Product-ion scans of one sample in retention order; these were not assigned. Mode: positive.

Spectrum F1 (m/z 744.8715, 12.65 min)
strong (>30%): 463.0498 601.4705 623.3079 669.2629 674.3309 696.2794 697.2763
medium (5-30%): 308.8794 315.9417 367.0049 373.9280 383.0079 394.0773 405.9638 464.0218 489.1858 602.3052 602.5536 603.4395 626.2001 677.1924 685.3604 695.2632 707.1796 708.4729 724.6974 726.6027 727.2971

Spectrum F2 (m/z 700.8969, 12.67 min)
strong (>30%): 682.6205 683.5845
medium (5-30%): 664.6598 665.5930 684.3262
weak (<5%): 257.0333 282.2010 357.9618 382.2014 387.9109 396.1322 419.0558 424.2423 453.0708 514.8676 515.3113 617.2790 625.2630 634.6117 635.6351 646.5486 646.8367 647.7803 663.3418 665.2695 680.5772 681.6049 698.4299

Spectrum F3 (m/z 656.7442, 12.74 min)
strong (>30%): 257.0257 265.0719 283.1100 300.8289 301.0503 572.0177 573.0317 639.3818 640.3611
medium (5-30%): 189.0484 232.0255 306.2094 311.3628 327.0546 339.0887 345.9282 375.0359 383.0906 394.1468 406.9788 415.0739 483.2188 509.2159 574.0609 583.2759 591.6570 621.3417 636.3753

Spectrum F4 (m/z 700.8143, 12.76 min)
strong (>30%): 682.6338 683.6259
medium (5-30%): 282.1623 646.6603 664.6349 665.5965
weak (<5%): 396.1710 400.2075 424.2231 429.1039 629.6729 634.6691 635.5647 647.5804 661.5066 662.4980 663.3719 680.7701 681.5953 681.7732 684.3596

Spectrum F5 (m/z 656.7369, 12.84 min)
strong (>30%): 294.9278 328.0255 331.9907 339.1756 375.0342 377.1144 414.9397 424.0533 437.1779 466.3745 507.9646 537.2302 571.9017 573.0138 574.0413 574.9922 589.0220 610.3392 618.3863 620.3793 621.5765 622.4593 625.9907 636.2726 636.9563 637.3822 639.3412 640.0621

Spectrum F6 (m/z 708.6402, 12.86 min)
strong (>30%): 396.0194
medium (5-30%): 311.2392 335.0807 351.0652 375.2376 397.0023 430.0901 442.0667 443.0525 460.0775 478.1374 536.1815 560.3635 607.2864 663.4313 671.3613 678.4377 679.3467 690.4306 691.3852 705.4919 706.4194
weak (<5%): 461.0959 485.9950 561.2384 593.2479 662.2946 664.2073

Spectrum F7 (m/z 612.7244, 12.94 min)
strong (>30%): 255.1041 283.1392 377.1096
medium (5-30%): 256.0042 266.9721 282.1600 284.1884 307.0477 307.2731 313.1349 329.2108 330.1608 332.2371 372.0749 377.2943 378.0919 393.1598 492.2882 522.1287 526.0613 540.1007 565.8363 575.5217 582.5522 589.0878 593.2844 594.5037 595.4462

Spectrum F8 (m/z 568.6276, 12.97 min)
strong (>30%): 257.0176 383.0166 551.2761
medium (5-30%): 188.7706 188.9948 194.8883 211.2427 221.0200 282.1367 283.1578 298.1472 300.6957 300.9042 301.1130 327.0191 384.0019 396.0266 406.9362 422.0895 443.3032 468.9602 487.0340 495.2821 496.1262 507.2159 513.2914 548.2372 550.2391

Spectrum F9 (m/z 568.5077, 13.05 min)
strong (>30%): 341.1647 387.0884 388.0584
medium (5-30%): 342.2099 359.1523 389.0595 414.9563 507.1407
weak (<5%): 236.8987 254.0010 255.0160 326.9207 359.7937 360.0891 386.0866 417.0473 418.0325 433.1148 435.0869 456.1642 489.0307 508.1946 509.0902 523.1197 548.6530 549.2399 550.4110 551.3915

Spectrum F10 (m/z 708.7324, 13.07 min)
strong (>30%): 396.0569 486.0818 705.4989 706.4508
medium (5-30%): 317.0412 335.0278 336.9641 337.1534 345.9286 351.0972 365.9870 397.0622 460.1117 478.0287 479.0274 487.0527 504.1050 607.2794 661.4146 663.3591 681.3613 688.3441 690.3117 691.3698
weak (<5%): 353.0873 505.1334 678.3696 680.3547

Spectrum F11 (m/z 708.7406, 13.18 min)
strong (>30%): 396.0312 486.0622 690.5093 706.4539
medium (5-30%): 320.9542 333.0477 334.9654 397.1121 455.0391 460.1370 478.0052 487.1362 505.2694 520.0861 549.1604 565.5544 607.3368 608.2772 633.4211 637.2460 650.4852 663.3419 664.3730 671.6332 678.3530 689.3708 691.2092 691.4601

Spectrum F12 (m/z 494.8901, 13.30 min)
strong (>30%): 270.1976
medium (5-30%): 268.1693 271.2237 477.2362
weak (<5%): 221.0530 242.1172 272.1140 294.9877 298.2011 299.1624 338.1779 382.8343 439.0852 449.1254 471.2411 473.7407 476.7710 478.2125

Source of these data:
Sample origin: Fungi
Acquired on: amaZon X
Preparation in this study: Crude extracts of fungal strains in pure culture analysed by UPLC-ESI-MS/MS on an amaZon X ion trap.
Sample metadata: method: UPLC-ESI-MS/MS, amaZon X; material: crude extract of pure fungal culture; setting: root endosphere isolate
Study: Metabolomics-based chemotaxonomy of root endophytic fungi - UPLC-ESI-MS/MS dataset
